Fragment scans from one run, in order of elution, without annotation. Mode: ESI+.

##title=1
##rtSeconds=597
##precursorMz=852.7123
n	m/z (Th)	RA
1	97.062	7
2	117.084	6
3	183.207	7
4	195.145	5
5	259.203	6
6	283.260	100
7	284.264	25
8	309.246	5
9	519.325	5
10	535.399	5
11	634.557	6
12	652.594	6
13	653.573	6
14	816.078	7
15	848.708	7
16	850.570	6
17	850.612	8
18	852.713	27
END

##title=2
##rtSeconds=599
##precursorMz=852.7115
n	m/z (Th)	RA
1	139.103	5
2	175.131	8
3	221.134	7
4	228.172	5
5	271.264	5
6	283.260	100
7	284.264	14
8	293.216	6
9	309.239	7
10	415.336	8
11	447.291	5
12	652.577	10
13	670.596	6
14	671.601	5
15	808.010	5
16	849.595	7
17	849.685	10
18	852.705	20
END

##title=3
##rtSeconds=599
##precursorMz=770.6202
n	m/z (Th)	RA
1	93.068	9
2	150.993	9
3	163.074	10
4	211.156	9
5	279.008	10
6	333.133	11
7	334.165	17
8	337.097	13
9	349.062	11
10	363.062	8
11	365.133	8
12	367.077	10
13	479.274	10
14	575.443	8
15	767.424	8
16	767.535	11
17	768.523	22
18	770.615	100
END

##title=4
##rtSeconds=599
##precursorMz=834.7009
n	m/z (Th)	RA
1	175.126	13
2	275.197	9
3	277.212	10
4	294.216	7
5	309.275	100
6	310.281	18
7	311.285	14
8	519.399	10
9	533.375	10
10	537.260	10
11	639.340	8
12	640.343	10
13	768.527	9
14	831.563	11
15	831.608	8
16	831.659	8
17	832.570	9
18	834.699	29
END

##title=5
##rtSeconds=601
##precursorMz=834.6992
n	m/z (Th)	RA
1	115.071	12
2	133.082	16
3	171.100	12
4	175.129	7
5	233.172	7
6	309.277	100
7	310.280	31
8	311.289	8
9	319.225	8
10	351.080	7
11	365.136	11
12	445.287	8
13	515.295	7
14	537.267	7
15	765.452	9
16	768.523	8
17	781.399	7
18	832.656	8
END

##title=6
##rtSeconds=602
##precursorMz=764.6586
n	m/z (Th)	RA
1	133.081	4
2	260.236	3
3	283.259	100
4	284.265	21
5	315.283	3
6	327.281	3
7	337.102	7
8	588.529	3
9	761.559	4
10	762.508	4
11	764.659	6
END

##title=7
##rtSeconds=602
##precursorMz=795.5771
n	m/z (Th)	RA
1	157.118	59
2	175.129	79
3	203.119	49
4	233.177	95
5	290.711	61
6	293.195	50
7	302.201	63
8	310.279	48
9	337.094	62
10	349.262	41
11	395.258	40
12	541.407	63
13	791.668	69
14	792.531	41
15	792.625	80
16	792.676	100
17	793.458	52
18	793.604	47
END

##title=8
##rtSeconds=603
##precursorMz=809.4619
n	m/z (Th)	RA
1	133.081	2
2	281.246	2
3	283.262	63
4	284.264	15
5	285.268	2
6	291.213	3
7	341.010	4
8	365.133	6
9	505.336	3
10	677.432	2
11	707.410	3
12	708.399	3
13	735.386	5
14	753.395	3
15	806.577	3
16	807.474	2
17	807.565	3
18	809.465	100
END

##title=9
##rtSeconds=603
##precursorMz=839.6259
n	m/z (Th)	RA
1	115.072	8
2	117.085	22
3	157.117	27
4	175.131	38
5	186.119	18
6	215.139	24
7	233.173	42
8	244.161	14
9	262.192	9
10	291.212	17
11	389.248	11
12	407.304	10
13	505.331	12
14	563.375	11
15	679.457	11
16	737.498	9
17	836.489	11
18	837.458	100
END

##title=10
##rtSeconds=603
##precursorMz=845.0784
n	m/z (Th)	RA
1	117.085	32
2	157.117	18
3	175.128	19
4	186.120	15
5	215.143	21
6	233.171	21
7	244.162	16
8	302.208	16
9	331.225	14
10	389.259	17
11	447.291	16
12	505.330	19
13	621.418	14
14	737.502	15
15	841.615	15
16	842.602	40
17	843.101	27
18	845.078	100
END

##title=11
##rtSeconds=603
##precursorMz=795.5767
n	m/z (Th)	RA
1	87.039	36
2	117.086	39
3	157.122	100
4	175.130	73
5	203.122	49
6	216.164	36
7	233.172	40
8	251.188	36
9	258.159	58
10	261.168	74
11	291.211	50
12	319.207	40
13	337.099	67
14	366.336	37
15	791.680	41
16	792.694	65
17	793.528	76
18	793.716	40
END

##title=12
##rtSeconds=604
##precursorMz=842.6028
n	m/z (Th)	RA
1	117.087	91
2	157.117	40
3	175.129	100
4	186.119	47
5	233.173	87
6	273.182	40
7	291.213	33
8	389.250	28
9	447.292	51
10	505.336	29
11	563.374	32
12	621.421	28
13	679.465	31
14	737.502	41
15	838.465	52
16	839.640	57
17	840.119	50
18	842.603	94
END

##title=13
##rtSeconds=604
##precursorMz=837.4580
n	m/z (Th)	RA
1	99.077	4
2	115.067	6
3	117.086	24
4	157.118	14
5	175.130	21
6	233.170	20
7	291.212	14
8	309.275	28
9	310.278	10
10	349.260	6
11	367.270	9
12	425.307	8
13	447.295	8
14	616.464	4
15	679.456	6
16	781.390	6
17	835.479	20
18	837.458	100
END

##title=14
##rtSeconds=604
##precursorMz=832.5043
n	m/z (Th)	RA
1	117.088	15
2	175.128	22
3	177.107	17
4	279.077	17
5	309.278	100
6	310.276	28
7	322.999	19
8	367.021	15
9	369.004	14
10	377.095	15
11	407.125	16
12	435.198	20
13	481.192	23
14	537.270	74
15	538.271	27
16	639.337	95
17	640.336	30
18	829.630	28
END

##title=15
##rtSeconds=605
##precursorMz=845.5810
n	m/z (Th)	RA
1	117.087	41
2	175.131	36
3	186.119	36
4	215.141	39
5	233.171	27
6	244.162	30
7	331.221	26
8	447.289	31
9	505.333	34
10	506.337	28
11	563.375	29
12	621.419	30
13	737.506	25
14	842.100	68
15	842.601	62
16	843.106	38
17	843.605	34
18	845.583	100
END

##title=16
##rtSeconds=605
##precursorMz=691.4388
n	m/z (Th)	RA
1	97.093	8
2	148.116	9
3	213.142	8
4	214.161	8
5	233.079	18
6	251.089	27
7	252.089	9
8	261.109	13
9	269.096	28
10	295.222	8
11	311.287	11
12	321.246	16
13	325.157	10
14	631.411	19
15	632.412	9
16	688.463	41
17	689.471	22
18	691.440	100
END

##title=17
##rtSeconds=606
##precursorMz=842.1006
n	m/z (Th)	RA
1	117.087	68
2	157.118	47
3	175.129	100
4	186.121	56
5	215.143	58
6	233.173	80
7	244.162	56
8	262.193	29
9	273.183	50
10	291.213	38
11	302.205	36
12	447.292	37
13	563.375	38
14	621.420	30
15	838.462	45
16	839.461	37
17	839.628	50
18	842.096	67
END

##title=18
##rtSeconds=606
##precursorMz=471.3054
n	m/z (Th)	RA
1	137.129	8
2	160.115	8
3	162.975	9
4	180.984	9
5	231.202	7
6	234.178	7
7	243.107	7
8	244.101	7
9	271.245	7
10	337.105	8
11	349.279	9
12	413.258	7
13	415.362	6
14	469.381	11
15	471.308	100
END

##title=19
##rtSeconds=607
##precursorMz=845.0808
n	m/z (Th)	RA
1	117.087	18
2	175.129	33
3	186.120	32
4	215.142	31
5	233.172	20
6	244.162	25
7	273.185	28
8	302.205	15
9	331.224	16
10	389.248	23
11	447.289	20
12	505.334	16
13	563.375	18
14	679.458	17
15	842.101	24
16	842.601	49
17	843.097	15
18	845.080	100
END

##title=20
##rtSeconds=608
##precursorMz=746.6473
n	m/z (Th)	RA
1	109.060	4
2	125.130	5
3	133.080	5
4	134.995	5
5	141.160	4
6	255.126	4
7	309.275	100
8	309.357	4
9	310.278	23
10	311.292	24
11	312.296	5
12	337.104	14
13	388.250	4
14	429.368	4
15	445.230	8
16	743.555	12
17	744.540	6
18	746.656	9
END

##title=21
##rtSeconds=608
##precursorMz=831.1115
n	m/z (Th)	RA
1	117.087	52
2	175.129	90
3	186.117	17
4	233.174	23
5	277.217	15
6	291.212	25
7	309.276	61
8	367.261	15
9	481.208	16
10	505.331	16
11	537.268	38
12	611.332	17
13	639.339	100
14	640.338	54
15	674.510	19
16	713.414	24
17	739.427	19
18	827.617	37
END

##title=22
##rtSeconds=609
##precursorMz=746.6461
n	m/z (Th)	RA
1	115.072	4
2	133.080	4
3	229.213	4
4	245.201	6
5	269.227	5
6	291.188	5
7	308.258	4
8	309.277	100
9	310.238	5
10	310.280	31
11	311.292	31
12	335.222	4
13	337.101	10
14	339.069	6
15	416.251	5
16	678.596	14
17	744.358	6
18	744.567	8
END

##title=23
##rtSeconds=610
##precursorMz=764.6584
n	m/z (Th)	RA
1	283.260	100
2	284.266	17
3	285.262	3
4	337.102	12
5	761.526	5
6	762.548	3
7	764.667	8
END

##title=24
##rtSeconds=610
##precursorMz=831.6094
n	m/z (Th)	RA
1	100.079	19
2	115.068	30
3	117.088	36
4	175.130	100
5	192.156	24
6	215.141	20
7	233.172	80
8	273.201	18
9	309.277	69
10	367.270	22
11	407.296	30
12	447.295	28
13	465.342	18
14	523.374	19
15	639.334	39
16	828.609	25
17	829.634	51
18	829.682	38
END

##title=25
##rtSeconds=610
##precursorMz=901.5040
n	m/z (Th)	RA
1	199.166	3
2	205.120	3
3	283.261	8
4	332.029	4
5	401.297	4
6	421.076	4
7	461.327	4
8	471.310	4
9	589.375	4
10	600.431	3
11	825.430	3
12	897.644	4
13	897.748	4
14	898.663	8
15	899.499	3
16	899.660	7
17	899.703	5
18	901.502	100
END

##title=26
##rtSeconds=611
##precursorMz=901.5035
n	m/z (Th)	RA
1	117.078	4
2	141.160	3
3	157.032	4
4	226.949	6
5	235.208	3
6	284.254	4
7	375.065	3
8	457.113	4
9	471.311	4
10	477.242	3
11	508.129	5
12	558.352	4
13	724.671	4
14	897.730	5
15	898.670	6
16	899.582	6
17	899.726	8
18	901.502	100
END

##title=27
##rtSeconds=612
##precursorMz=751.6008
n	m/z (Th)	RA
1	111.122	7
2	157.120	7
3	187.149	6
4	197.187	6
5	207.088	7
6	222.121	7
7	263.153	6
8	283.259	8
9	309.271	11
10	310.282	13
11	311.288	21
12	312.310	6
13	337.105	23
14	365.135	7
15	749.495	6
16	749.531	8
17	749.595	9
18	751.601	100
END

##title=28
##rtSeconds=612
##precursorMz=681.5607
n	m/z (Th)	RA
1	243.104	5
2	262.138	3
3	267.113	3
4	283.259	5
5	308.146	8
6	337.100	40
7	338.109	14
8	365.133	100
9	365.207	4
10	366.137	22
11	367.139	4
12	679.468	4
13	679.511	5
14	679.559	5
15	681.562	37
END

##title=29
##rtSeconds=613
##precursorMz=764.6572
n	m/z (Th)	RA
1	283.260	100
2	284.263	19
3	337.100	25
4	338.106	5
5	761.560	3
6	762.546	9
7	764.655	18
END

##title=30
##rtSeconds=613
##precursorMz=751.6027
n	m/z (Th)	RA
1	90.970	9
2	93.063	7
3	103.068	7
4	134.101	7
5	185.150	11
6	309.284	10
7	310.276	21
8	311.303	20
9	312.294	8
10	325.203	14
11	337.109	10
12	412.359	9
13	437.325	10
14	441.304	8
15	612.878	8
16	749.538	14
17	749.609	16
18	751.605	100
END

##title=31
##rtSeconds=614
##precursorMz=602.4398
n	m/z (Th)	RA
1	107.075	7
2	133.057	9
3	179.072	8
4	207.059	10
5	225.072	64
6	226.077	9
7	281.133	10
8	309.275	17
9	317.170	32
10	365.136	15
11	378.186	7
12	488.287	10
13	490.308	24
14	491.305	7
15	545.376	15
16	599.409	8
17	599.518	8
18	602.437	100
END

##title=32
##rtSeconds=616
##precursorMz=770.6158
n	m/z (Th)	RA
1	151.108	14
2	200.170	8
3	260.237	10
4	278.241	9
5	283.262	18
6	284.264	15
7	285.279	12
8	293.208	11
9	337.102	13
10	365.229	8
11	411.360	11
12	445.256	8
13	579.415	12
14	588.536	9
15	767.543	11
16	768.537	12
17	768.615	10
18	770.619	100
END

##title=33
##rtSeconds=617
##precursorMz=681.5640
n	m/z (Th)	RA
1	283.258	6
2	284.265	3
3	337.102	48
4	337.172	3
5	338.104	13
6	365.133	100
7	366.140	26
8	367.139	5
9	678.518	3
10	679.467	3
11	679.510	6
12	681.563	78
END

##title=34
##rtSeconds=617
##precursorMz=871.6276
n	m/z (Th)	RA
1	101.092	39
2	117.085	30
3	157.119	31
4	159.134	24
5	175.131	39
6	186.122	21
7	233.174	49
8	273.187	25
9	291.215	25
10	349.258	19
11	389.249	27
12	505.329	33
13	554.436	25
14	680.462	23
15	806.560	21
16	868.690	21
17	869.709	33
18	871.638	100
END

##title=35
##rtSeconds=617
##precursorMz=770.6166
n	m/z (Th)	RA
1	125.064	7
2	199.168	7
3	203.126	7
4	260.233	13
5	284.260	16
6	285.253	7
7	293.206	8
8	337.096	13
9	345.223	9
10	389.210	10
11	411.362	9
12	436.371	7
13	572.533	7
14	588.530	8
15	767.550	11
16	767.607	9
17	768.560	11
18	770.616	100
END

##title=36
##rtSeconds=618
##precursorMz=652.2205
n	m/z (Th)	RA
1	233.110	3
2	337.103	100
3	338.105	23
4	649.494	9
5	650.503	6
END

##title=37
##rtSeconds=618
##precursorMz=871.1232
n	m/z (Th)	RA
1	117.087	52
2	157.115	49
3	175.128	96
4	186.122	57
5	215.142	32
6	233.173	75
7	244.161	47
8	262.193	29
9	291.217	40
10	331.225	34
11	367.268	37
12	447.290	34
13	505.344	30
14	564.389	23
15	732.539	27
16	868.635	32
17	868.709	54
18	871.114	100
END

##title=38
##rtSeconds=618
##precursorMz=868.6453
n	m/z (Th)	RA
1	99.077	40
2	117.087	67
3	157.121	47
4	175.131	77
5	215.160	22
6	233.172	100
7	270.705	20
8	291.221	22
9	302.207	27
10	349.258	22
11	367.265	20
12	505.336	37
13	553.426	32
14	621.420	28
15	679.460	21
16	732.536	20
17	737.497	22
18	866.728	22
END

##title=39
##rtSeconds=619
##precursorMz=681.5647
n	m/z (Th)	RA
1	261.110	4
2	283.261	4
3	284.262	6
4	337.103	50
5	338.114	8
6	365.134	100
7	366.140	26
8	519.382	5
9	679.478	6
10	679.520	6
11	681.564	94
END

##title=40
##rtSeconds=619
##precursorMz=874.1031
n	m/z (Th)	RA
1	157.117	31
2	175.130	21
3	186.121	24
4	233.172	19
5	244.161	22
6	273.186	30
7	302.205	17
8	389.247	27
9	447.293	20
10	505.330	24
11	563.381	19
12	621.426	22
13	679.458	24
14	737.505	25
15	871.119	34
16	871.628	59
17	872.125	20
18	874.104	100
END

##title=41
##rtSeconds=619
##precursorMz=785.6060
n	m/z (Th)	RA
1	243.212	10
2	260.239	11
3	261.215	8
4	278.249	8
5	309.278	30
6	328.318	23
7	337.107	27
8	365.136	16
9	445.237	11
10	473.359	17
11	570.524	9
12	588.547	13
13	604.524	13
14	782.607	8
15	783.519	10
16	783.616	23
17	783.860	18
18	785.616	100
END

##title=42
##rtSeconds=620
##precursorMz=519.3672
n	m/z (Th)	RA
1	96.047	5
2	159.115	6
3	171.135	13
4	195.159	5
5	196.192	5
6	202.856	4
7	217.114	12
8	233.111	100
9	235.128	86
10	278.289	5
11	368.358	5
12	407.237	28
13	471.326	5
14	486.439	5
15	491.372	5
16	517.253	5
17	517.383	8
18	519.369	51
END

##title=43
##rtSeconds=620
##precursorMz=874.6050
n	m/z (Th)	RA
1	157.120	25
2	175.130	24
3	186.119	49
4	215.141	26
5	233.175	40
6	273.188	28
7	302.202	23
8	389.253	25
9	447.289	41
10	505.332	21
11	563.368	25
12	679.463	34
13	795.536	24
14	871.127	67
15	871.619	56
16	872.129	50
17	872.636	24
18	874.604	100
END

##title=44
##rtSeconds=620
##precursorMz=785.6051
n	m/z (Th)	RA
1	189.108	29
2	215.143	13
3	260.231	19
4	261.249	21
5	276.225	13
6	278.249	17
7	309.280	27
8	337.105	38
9	392.348	18
10	445.232	13
11	473.358	24
12	474.364	18
13	588.534	16
14	720.533	23
15	782.570	17
16	783.534	25
17	783.587	48
18	785.606	100
END

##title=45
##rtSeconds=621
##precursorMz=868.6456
n	m/z (Th)	RA
1	115.071	26
2	117.087	75
3	157.119	40
4	159.133	30
5	175.129	82
6	186.122	37
7	215.141	56
8	233.172	100
9	244.163	28
10	270.705	32
11	273.186	34
12	291.216	62
13	389.253	25
14	407.296	31
15	447.293	27
16	563.374	30
17	795.540	25
18	868.636	37
END

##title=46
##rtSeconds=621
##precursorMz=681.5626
n	m/z (Th)	RA
1	283.259	9
2	284.265	4
3	337.104	47
4	338.105	12
5	365.134	85
6	366.139	18
7	678.599	3
8	679.456	7
9	679.590	4
10	681.563	100
END

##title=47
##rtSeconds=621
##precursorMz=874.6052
n	m/z (Th)	RA
1	117.087	26
2	175.130	34
3	186.120	39
4	215.145	69
5	244.165	44
6	273.182	26
7	291.213	27
8	447.293	45
9	505.332	28
10	563.373	35
11	621.417	26
12	679.457	25
13	737.496	31
14	871.125	100
15	871.627	61
16	872.127	73
17	872.601	25
18	874.608	96
END

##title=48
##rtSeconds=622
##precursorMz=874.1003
n	m/z (Th)	RA
1	117.087	17
2	157.117	15
3	175.129	28
4	186.120	26
5	215.143	26
6	233.171	25
7	244.164	19
8	273.184	27
9	302.204	17
10	447.291	22
11	505.333	19
12	563.376	25
13	621.415	24
14	679.459	20
15	871.124	30
16	871.622	65
17	872.130	25
18	874.102	100
END

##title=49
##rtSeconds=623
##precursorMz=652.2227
n	m/z (Th)	RA
1	337.102	100
2	338.104	24
3	649.558	4
END

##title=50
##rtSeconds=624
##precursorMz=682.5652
n	m/z (Th)	RA
1	95.083	5
2	135.120	4
3	158.958	4
4	199.170	4
5	293.214	7
6	337.102	27
7	338.107	16
8	339.106	8
9	341.019	4
10	365.133	91
11	366.136	34
12	391.254	6
13	411.363	4
14	445.232	4
15	477.336	5
16	679.531	10
17	680.540	10
18	682.565	100
END

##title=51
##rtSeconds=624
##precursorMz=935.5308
n	m/z (Th)	RA
1	175.129	6
2	218.918	7
3	227.126	5
4	271.163	6
5	273.094	7
6	321.234	12
7	337.116	6
8	534.164	6
9	621.404	5
10	629.368	6
11	641.422	6
12	651.329	6
13	874.160	6
14	933.518	12
15	933.574	6
16	933.635	9
17	933.710	14
18	935.533	100
END

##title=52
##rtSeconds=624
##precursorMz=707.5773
n	m/z (Th)	RA
1	166.127	6
2	168.062	6
3	208.168	6
4	245.098	7
5	283.259	55
6	309.280	17
7	310.279	8
8	311.291	25
9	312.296	7
10	317.221	6
11	337.104	9
12	365.135	100
13	366.139	31
14	395.291	6
15	573.427	6
16	705.479	10
17	705.537	7
18	707.575	81
END

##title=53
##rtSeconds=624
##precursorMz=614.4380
n	m/z (Th)	RA
1	83.077	11
2	179.104	12
3	183.104	11
4	275.159	21
5	277.205	11
6	283.261	16
7	293.174	23
8	331.144	14
9	331.209	12
10	333.165	39
11	393.348	14
12	502.311	20
13	503.318	16
14	584.326	12
15	594.568	14
16	611.410	11
17	612.466	11
18	614.438	100
END

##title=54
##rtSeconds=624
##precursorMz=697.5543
n	m/z (Th)	RA
1	93.063	6
2	99.033	6
3	147.079	6
4	207.209	6
5	227.132	6
6	245.157	6
7	245.256	6
8	261.101	5
9	267.138	7
10	310.127	6
11	387.245	6
12	630.547	7
13	694.529	12
14	694.616	8
15	695.542	41
16	695.601	7
17	695.812	7
18	697.557	100
END

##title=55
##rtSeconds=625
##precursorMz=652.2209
n	m/z (Th)	RA
1	337.102	100
2	338.105	21
3	648.471	3
4	649.506	7
5	650.495	3
END

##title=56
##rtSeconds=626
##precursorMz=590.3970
n	m/z (Th)	RA
1	117.085	29
2	175.126	23
3	176.136	17
4	186.121	25
5	307.180	16
6	313.194	28
7	322.200	16
8	329.197	14
9	331.205	14
10	380.236	18
11	389.243	21
12	425.305	14
13	447.296	50
14	505.321	23
15	563.373	22
16	587.548	64
17	588.554	18
18	590.402	100
END

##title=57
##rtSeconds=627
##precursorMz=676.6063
n	m/z (Th)	RA
1	283.261	100
2	284.262	26
3	285.268	5
4	337.102	24
5	365.134	27
6	366.142	5
7	673.462	3
END

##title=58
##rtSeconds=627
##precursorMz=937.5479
n	m/z (Th)	RA
1	113.055	2
2	194.125	2
3	279.234	2
4	307.254	3
5	354.937	2
6	413.036	2
7	414.038	5
8	447.281	4
9	469.095	3
10	581.216	2
11	582.225	2
12	656.307	2
13	768.451	2
14	934.698	2
15	934.743	2
16	935.531	42
17	935.676	2
18	937.548	100
END

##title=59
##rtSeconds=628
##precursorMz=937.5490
n	m/z (Th)	RA
1	133.081	1
2	307.262	1
3	395.019	1
4	413.039	2
5	415.047	1
6	469.099	2
7	479.099	1
8	525.162	2
9	526.170	2
10	769.425	1
11	843.500	1
12	881.516	1
13	935.531	29
14	935.630	2
15	937.548	100
END

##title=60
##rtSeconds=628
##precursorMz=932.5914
n	m/z (Th)	RA
1	113.053	15
2	393.008	43
3	395.023	68
4	411.023	14
5	412.016	15
6	413.033	100
7	467.079	41
8	468.085	14
9	469.093	65
10	470.094	15
11	523.142	28
12	525.157	77
13	526.158	17
14	581.218	25
15	655.296	31
16	711.362	29
17	841.488	24
18	842.502	19
END

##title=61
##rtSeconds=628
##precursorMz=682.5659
n	m/z (Th)	RA
1	125.094	5
2	167.103	6
3	199.168	24
4	293.208	9
5	337.104	31
6	337.217	5
7	338.103	17
8	339.108	9
9	339.331	5
10	359.027	5
11	365.134	83
12	366.134	26
13	367.143	8
14	399.215	6
15	429.096	5
16	679.596	7
17	680.554	6
18	682.571	100
END

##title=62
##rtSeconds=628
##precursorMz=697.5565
n	m/z (Th)	RA
1	97.026	6
2	137.092	5
3	145.089	5
4	165.130	5
5	171.093	6
6	177.111	7
7	223.064	5
8	227.128	8
9	233.080	5
10	262.244	6
11	275.180	5
12	309.278	10
13	381.222	5
14	399.237	6
15	682.456	5
16	695.469	10
17	695.535	41
18	697.557	100
END

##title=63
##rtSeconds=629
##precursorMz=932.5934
n	m/z (Th)	RA
1	393.003	20
2	395.024	77
3	396.033	12
4	411.016	27
5	413.034	100
6	414.036	21
7	451.080	10
8	467.085	15
9	468.086	9
10	469.096	70
11	470.100	22
12	523.141	20
13	525.160	70
14	526.160	18
15	581.219	22
16	655.297	20
17	711.356	17
18	841.498	14
END

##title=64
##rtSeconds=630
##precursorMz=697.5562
n	m/z (Th)	RA
1	173.113	6
2	227.127	8
3	227.204	5
4	229.138	6
5	255.231	7
6	263.240	7
7	267.158	6
8	299.117	7
9	305.221	6
10	309.279	18
11	311.281	6
12	399.244	7
13	495.400	6
14	590.080	6
15	694.581	7
16	695.477	6
17	695.541	38
18	697.559	100
END

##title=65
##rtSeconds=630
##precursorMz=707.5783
n	m/z (Th)	RA
1	96.089	5
2	97.063	5
3	120.081	5
4	283.265	6
5	309.278	7
6	310.284	9
7	311.286	8
8	330.212	5
9	365.135	70
10	366.141	23
11	395.924	6
12	397.382	6
13	422.216	5
14	525.862	4
15	704.506	8
16	705.497	45
17	705.565	9
18	707.576	100
END

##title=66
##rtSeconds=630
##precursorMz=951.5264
n	m/z (Th)	RA
1	166.132	4
2	283.153	5
3	333.274	4
4	340.180	4
5	407.253	4
6	561.366	5
7	621.456	4
8	657.531	4
9	751.618	4
10	790.556	4
11	873.591	6
12	874.102	8
13	874.604	5
14	949.479	5
15	949.541	27
16	949.649	7
17	949.710	5
18	951.531	100
END

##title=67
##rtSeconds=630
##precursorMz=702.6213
n	m/z (Th)	RA
1	93.070	3
2	227.124	5
3	309.275	100
4	310.281	22
5	311.293	17
6	337.300	3
7	365.132	6
8	381.220	3
9	399.238	4
10	400.237	6
11	417.225	11
12	418.324	3
13	511.390	5
14	569.415	3
15	699.491	8
16	699.575	5
17	700.492	6
18	700.655	4
END

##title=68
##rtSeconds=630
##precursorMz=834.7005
n	m/z (Th)	RA
1	117.088	6
2	177.108	5
3	183.203	5
4	309.275	100
5	310.276	21
6	311.295	9
7	321.234	7
8	353.305	9
9	369.215	5
10	519.401	12
11	634.575	10
12	635.583	12
13	652.581	6
14	654.605	5
15	830.643	7
16	831.574	6
17	831.630	6
18	834.699	18
END

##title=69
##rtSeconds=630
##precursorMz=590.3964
n	m/z (Th)	RA
1	115.071	21
2	117.087	22
3	175.132	40
4	186.122	24
5	244.168	16
6	307.187	37
7	380.248	17
8	389.249	81
9	447.290	40
10	448.290	18
11	505.332	26
12	506.336	23
13	563.374	20
14	587.428	24
15	587.553	37
16	588.421	22
17	588.548	34
18	590.397	100
END

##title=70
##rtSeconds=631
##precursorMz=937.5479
n	m/z (Th)	RA
1	307.262	1
2	395.021	3
3	396.022	3
4	413.032	4
5	414.032	3
6	469.093	1
7	470.099	2
8	525.157	2
9	526.158	1
10	526.192	1
11	527.167	1
12	581.229	1
13	879.468	1
14	881.489	1
15	933.742	1
16	935.533	14
17	935.698	1
18	937.549	100
END

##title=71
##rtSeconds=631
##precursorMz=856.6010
n	m/z (Th)	RA
1	115.073	16
2	117.086	44
3	157.117	15
4	159.130	9
5	175.132	41
6	200.118	10
7	203.124	11
8	221.131	9
9	233.171	14
10	342.736	10
11	475.299	11
12	848.625	9
13	852.588	9
14	852.706	17
15	853.608	16
16	853.694	11
17	854.630	100
18	856.603	61
END

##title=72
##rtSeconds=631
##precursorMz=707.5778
n	m/z (Th)	RA
1	91.061	4
2	183.178	5
3	215.135	4
4	227.195	15
5	241.154	4
6	253.216	6
7	297.123	6
8	310.275	5
9	311.292	16
10	337.101	7
11	343.220	6
12	344.223	6
13	365.134	100
14	366.141	29
15	412.372	5
16	705.488	34
17	705.561	9
18	707.573	94
END

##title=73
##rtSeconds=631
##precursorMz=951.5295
n	m/z (Th)	RA
1	173.126	3
2	187.099	3
3	290.149	3
4	337.336	3
5	365.129	4
6	418.769	3
7	429.273	3
8	429.376	3
9	456.237	4
10	487.396	3
11	533.285	3
12	677.507	3
13	895.482	3
14	947.608	3
15	948.683	3
16	949.557	21
17	949.718	4
18	951.525	100
END

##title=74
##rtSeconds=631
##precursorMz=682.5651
n	m/z (Th)	RA
1	109.097	7
2	199.165	8
3	262.248	6
4	285.264	5
5	293.206	7
6	337.102	46
7	338.106	21
8	339.109	8
9	341.187	6
10	355.067	5
11	365.133	100
12	366.137	54
13	367.146	6
14	409.252	5
15	429.078	8
16	445.237	5
17	680.597	5
18	682.565	87
END

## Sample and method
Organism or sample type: Homo sapiens
MS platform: maXis
Study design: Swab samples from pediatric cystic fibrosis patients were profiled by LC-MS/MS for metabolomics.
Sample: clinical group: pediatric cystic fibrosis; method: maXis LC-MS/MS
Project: Pediatric CF samples
MassIVE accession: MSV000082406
